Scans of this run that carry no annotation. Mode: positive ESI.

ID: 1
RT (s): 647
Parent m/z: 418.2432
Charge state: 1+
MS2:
401.294; 999 / 402.226; 229 / 363.256; 216 / 359.289; 135 / 383.398; 127 / 331.280; 126
373.430; 99 / 361.238; 78 / 384.285; 75 / 345.288; 59

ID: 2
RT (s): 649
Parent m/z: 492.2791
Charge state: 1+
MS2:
474.374; 999 / 475.313; 757 / 362.269; 388 / 473.402; 366 / 457.226; 294 / 432.259; 277
113.076; 186 / 157.161; 178 / 123.060; 149 / 111.093; 145

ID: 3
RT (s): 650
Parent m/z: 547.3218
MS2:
529.402; 999 / 530.340; 420 / 487.361; 195 / 417.326; 176 / 511.311; 129 / 489.249; 126
459.367; 119 / 528.441; 116 / 512.356; 112 / 237.192; 94

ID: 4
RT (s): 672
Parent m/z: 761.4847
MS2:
219.174; 999 / 184.073; 284 / 299.221; 225 / 300.225; 149 / 486.316; 99 / 179.106; 75
123.041; 61 / 197.079; 52 / 111.043; 50 / 237.109; 49

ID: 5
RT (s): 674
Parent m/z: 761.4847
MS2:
219.136; 999 / 743.657; 362 / 744.540; 267 / 631.482; 197 / 688.391; 162 / 701.560; 141
485.304; 128 / 486.323; 126 / 687.666; 102 / 703.506; 88

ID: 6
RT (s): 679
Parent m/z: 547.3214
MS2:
529.388; 999 / 530.314; 414 / 417.300; 264 / 487.313; 211 / 489.290; 187 / 528.603; 159
511.327; 137 / 459.333; 102 / 503.346; 92 / 512.324; 85

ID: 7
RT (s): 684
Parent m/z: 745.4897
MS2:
219.174; 999 / 184.073; 111 / 163.112; 98 / 195.099; 55 / 123.042; 47

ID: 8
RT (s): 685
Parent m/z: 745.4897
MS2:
219.217; 999 / 728.561; 308 / 672.335; 145 / 727.873; 141 / 203.236; 58 / 615.482; 46

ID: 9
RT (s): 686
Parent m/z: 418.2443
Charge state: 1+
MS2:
401.293; 999 / 402.254; 294 / 363.185; 214 / 359.232; 173 / 373.347; 121 / 331.275; 104
361.298; 97 / 275.227; 75 / 383.413; 74 / 357.304; 71

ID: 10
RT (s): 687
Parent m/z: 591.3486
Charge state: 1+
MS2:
573.449; 999 / 574.385; 698 / 461.150; 311 / 531.251; 296 / 533.318; 240 / 572.522; 160
503.318; 136 / 545.426; 118 / 556.444; 103 / 515.389; 100

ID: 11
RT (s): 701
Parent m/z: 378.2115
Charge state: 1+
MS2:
360.307; 999 / 361.306; 594 / 248.232; 531 / 115.116; 438 / 141.110; 418 / 123.140; 397
97.066; 364 / 157.139; 357 / 113.094; 284 / 111.136; 277

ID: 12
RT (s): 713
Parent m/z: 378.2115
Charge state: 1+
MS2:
360.258; 999 / 361.284; 684 / 97.128; 563 / 99.107; 559 / 248.150; 535 / 115.105; 406
113.059; 325 / 123.141; 296 / 141.115; 293 / 157.143; 290

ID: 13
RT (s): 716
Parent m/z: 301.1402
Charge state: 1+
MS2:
283.211; 999 / 171.024; 455 / 241.182; 384 / 240.197; 353 / 284.192; 278 / 189.039; 238
245.147; 166 / 213.146; 163 / 243.117; 154 / 123.147; 153

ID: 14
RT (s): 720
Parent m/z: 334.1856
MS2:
317.229; 999 / 316.271; 539 / 113.091; 274 / 101.038; 244 / 169.079; 232 / 115.058; 200
171.192; 186 / 123.130; 181 / 299.352; 177 / 149.079; 165

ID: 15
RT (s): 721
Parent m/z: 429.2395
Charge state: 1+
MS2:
411.383; 999 / 412.291; 531 / 341.098; 476 / 369.300; 382 / 299.129; 301 / 371.268; 230
383.424; 192 / 410.446; 168 / 297.293; 125 / 325.191; 124

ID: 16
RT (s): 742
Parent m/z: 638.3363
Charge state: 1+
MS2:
621.254; 999 / 582.251; 474 / 581.243; 67

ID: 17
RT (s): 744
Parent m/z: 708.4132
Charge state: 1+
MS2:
621.448; 999 / 622.341; 287 / 691.778; 107 / 648.507; 87 / 690.703; 80 / 478.356; 68
409.390; 50 / 660.575; 50 / 631.390; 50 / 604.762; 49

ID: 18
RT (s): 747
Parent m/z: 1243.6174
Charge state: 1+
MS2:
622.325; 999 / 621.291; 766 / 623.313; 673 / 510.881; 46

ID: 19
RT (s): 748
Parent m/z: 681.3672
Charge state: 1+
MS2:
622.384; 999 / 639.344; 473 / 621.445; 310 / 663.516; 88 / 625.392; 80 / 509.468; 77
435.654; 64 / 623.517; 53

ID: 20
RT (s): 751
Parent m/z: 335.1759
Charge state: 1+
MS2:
279.146; 999 / 243.162; 434 / 271.334; 265 / 223.031; 216 / 277.223; 134 / 215.214; 76
213.210; 70 / 281.282; 60 / 317.330; 55

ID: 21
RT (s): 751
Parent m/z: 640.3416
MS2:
623.523; 999 / 584.401; 476 / 434.274; 213 / 433.240; 177 / 622.271; 153 / 583.417; 150
605.347; 65 / 388.297; 50 / 387.310; 48 / 339.224; 45

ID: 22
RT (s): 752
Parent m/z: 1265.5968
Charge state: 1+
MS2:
644.325; 999 / 645.305; 645 / 643.338; 590

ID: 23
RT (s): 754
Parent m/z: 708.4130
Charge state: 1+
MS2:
621.384; 999 / 622.525; 166 / 648.539; 143 / 486.431; 98 / 335.204; 79 / 649.645; 77
690.843; 76 / 615.606; 69 / 626.209; 64 / 451.304; 61

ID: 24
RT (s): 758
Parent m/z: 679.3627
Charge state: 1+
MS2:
661.547; 999 / 184.179; 772 / 662.557; 538 / 491.293; 398 / 633.523; 348 / 619.279; 340
549.379; 305 / 621.373; 273 / 506.364; 238 / 649.336; 224

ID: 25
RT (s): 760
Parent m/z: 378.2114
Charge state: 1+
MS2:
360.335; 999 / 361.233; 788 / 99.088; 753 / 115.138; 533 / 97.069; 519 / 248.152; 497
141.157; 458 / 157.011; 385 / 123.148; 374 / 101.129; 339

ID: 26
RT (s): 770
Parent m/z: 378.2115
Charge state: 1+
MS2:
360.327; 999 / 361.151; 838 / 115.101; 663 / 96.975; 611 / 99.018; 567 / 123.139; 529
113.088; 514 / 248.068; 452 / 157.078; 446 / 111.144; 404

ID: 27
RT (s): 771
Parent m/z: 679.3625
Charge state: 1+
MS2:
184.032; 999 / 661.462; 295 / 662.540; 281 / 185.053; 118 / 549.358; 117 / 621.456; 93
619.329; 85 / 591.417; 79 / 635.333; 46

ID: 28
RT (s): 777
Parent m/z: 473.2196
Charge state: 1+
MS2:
361.192; 999 / 473.221; 864 / 417.159; 599 / 417.255; 350 / 147.021; 146 / 361.096; 132
165.031; 116 / 117.010; 93 / 305.130; 84 / 229.003; 60

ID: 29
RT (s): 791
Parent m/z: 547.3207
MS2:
529.417; 999 / 530.377; 477 / 311.302; 292 / 265.231; 231 / 417.342; 199 / 209.233; 173
487.167; 164 / 237.086; 164 / 528.436; 146 / 473.333; 134

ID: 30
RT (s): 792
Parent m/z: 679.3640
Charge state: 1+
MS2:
184.041; 999 / 661.361; 281 / 662.487; 183 / 619.147; 106 / 549.365; 103 / 185.119; 76
621.350; 68 / 591.393; 44 / 449.220; 44 / 505.295; 42

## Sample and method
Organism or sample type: Homo sapiens
Acquired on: LTQ Orbitrap Velos
Method: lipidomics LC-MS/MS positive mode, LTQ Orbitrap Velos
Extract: chloroform/methanol lipid phase (MPLEx)
Material: hepatocarcinoma cell line cells
Time: 0 h
Treatment: Ebola virus infection
Data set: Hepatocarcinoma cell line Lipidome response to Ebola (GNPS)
